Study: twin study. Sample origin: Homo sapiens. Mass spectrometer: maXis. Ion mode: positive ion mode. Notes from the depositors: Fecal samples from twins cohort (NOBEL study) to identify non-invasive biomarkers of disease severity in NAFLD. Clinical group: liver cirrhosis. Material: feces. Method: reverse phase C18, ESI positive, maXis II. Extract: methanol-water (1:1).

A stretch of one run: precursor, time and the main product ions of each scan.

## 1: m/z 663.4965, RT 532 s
m/e               RelativeIntensity
663.4908          100
660.5782          17
421.2705          16
576.4645          15
380.3278          10
299.2587          9
381.3409          8
334.2382          7
348.2481          5
99.1330           5
335.2378          5
128.0322          5
278.2134          5
646.5143          4

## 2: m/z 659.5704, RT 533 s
m/e               RelativeIntensity
659.5704          100
657.5426          14
656.5275          10
656.4968          9
380.3259          4
656.5676          4
95.0802           3
299.2584          3
400.2846          3
97.1002           3
126.0954          3
151.0746          3
447.3905          3
128.0326          3

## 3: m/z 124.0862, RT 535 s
m/e               RelativeIntensity
124.0854          100
83.0566           3

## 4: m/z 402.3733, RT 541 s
m/e               RelativeIntensity
402.3756          100
161.1360          9
135.1130          9
149.1329          8
370.3559          7
83.0818           6
93.0711           6
94.0707           6
162.1337          6
223.1664          6
107.0746          6
272.2368          6
133.1021          6
163.1467          6

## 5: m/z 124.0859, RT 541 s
m/e               RelativeIntensity
124.0853          100
83.0591           4

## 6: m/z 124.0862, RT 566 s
m/e               RelativeIntensity
124.0874          100
83.0592           4

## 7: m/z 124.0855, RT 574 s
m/e               RelativeIntensity
124.0851          100
83.0548           12
107.0580          5

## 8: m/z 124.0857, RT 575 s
m/e               RelativeIntensity
124.0859          100
83.0564           8
107.0553          2

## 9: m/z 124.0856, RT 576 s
m/e               RelativeIntensity
124.0856          100
123.0899          12
124.0311          3

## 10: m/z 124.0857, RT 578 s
m/e               RelativeIntensity
124.0854          100
107.0630          12
83.0602           3

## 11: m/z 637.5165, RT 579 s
m/e               RelativeIntensity
637.5158          100
634.4415          12
635.6313          5
357.2766          5
635.5496          4
635.4365          4
330.2460          3
331.2579          2
297.2839          2
635.4971          2
179.1116          2
291.1524          2
159.1484          2
95.0854           2

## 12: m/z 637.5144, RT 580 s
m/e               RelativeIntensity
637.5139          100
635.6150          12
634.5057          9
635.4495          6
635.4819          6
208.0002          6
634.4479          5
331.3232          5
85.0665           4
265.1092          4
365.1974          4
447.3646          4
635.3550          4
504.4660          4

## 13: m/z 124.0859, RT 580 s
m/e               RelativeIntensity
124.0858          100
123.0915          21
123.9657          8

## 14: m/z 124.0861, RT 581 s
m/e               RelativeIntensity
124.0852          100
83.0577           10

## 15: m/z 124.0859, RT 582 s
m/e               RelativeIntensity
124.0859          100
83.0587           10

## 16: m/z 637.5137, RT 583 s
m/e               RelativeIntensity
637.5163          100
634.4427          9
635.6203          4
330.2433          3
635.4459          3
635.4998          2
612.1197          2
357.3000          2
402.3964          2
608.2307          2
255.1334          2
265.2730          2
281.0994          2
635.7872          2

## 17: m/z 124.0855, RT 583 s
m/e               RelativeIntensity
124.0861          100
107.0601          6
83.0592           5
84.0553           3
111.0681          3

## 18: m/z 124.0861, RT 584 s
m/e               RelativeIntensity
124.0853          100
123.0881          17

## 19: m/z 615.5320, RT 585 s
m/e               RelativeIntensity
615.5325          100
613.5188          6
612.5092          4
333.2704          3
613.5586          2
523.4458          2
595.5342          2
369.2949          2
612.9080          2
125.0967          2
594.4665          2
530.4008          2
611.4783          2
512.2917          2

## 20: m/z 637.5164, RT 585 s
m/e               RelativeIntensity
637.5145          100
634.4179          17
635.4938          12
273.1814          8
635.4346          8
338.3148          7
331.2787          7
635.5715          6
342.2761          6
506.3213          6
633.5901          5
275.2446          5
291.1605          5
305.2939          5

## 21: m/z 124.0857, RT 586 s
m/e               RelativeIntensity
124.0873          100
83.0532           10

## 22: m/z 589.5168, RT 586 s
m/e               RelativeIntensity
589.5151          100
587.5474          34
333.2748          8
311.3026          4
586.5507          3
96.0916           2
265.2564          2
574.5444          2
83.0847           2
389.3572          1
587.4061          1
107.0861          1
153.1270          1
292.2597          1

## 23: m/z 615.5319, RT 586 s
m/e               RelativeIntensity
615.5331          100
523.4463          5
93.0687           4
417.3682          4
246.1939          3
153.1263          3
406.4297          3
313.3039          3
121.0638          3
161.1329          3
259.1086          3
569.4689          3
177.1601          3
176.1124          3

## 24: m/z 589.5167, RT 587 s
m/e               RelativeIntensity
589.5177          100
587.5540          39
311.2932          15
333.2741          12
153.1257          9
139.0388          6
587.4775          6
324.2987          6
304.1758          5
118.0605          5
587.4398          5
587.3703          5
121.0984          5
177.1329          5

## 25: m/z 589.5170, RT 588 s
m/e               RelativeIntensity
589.5165          100
587.5499          18
311.2932          10
265.2586          5
333.2787          4
121.0978          2
163.1475          2
587.4454          2
95.0894           2
195.1745          2
587.4893          2
586.4993          2
312.3053          1
247.2403          1

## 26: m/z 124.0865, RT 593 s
m/e               RelativeIntensity
124.0858          100
84.0421           5

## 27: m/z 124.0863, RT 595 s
m/e               RelativeIntensity
124.0861          100
84.0431           2
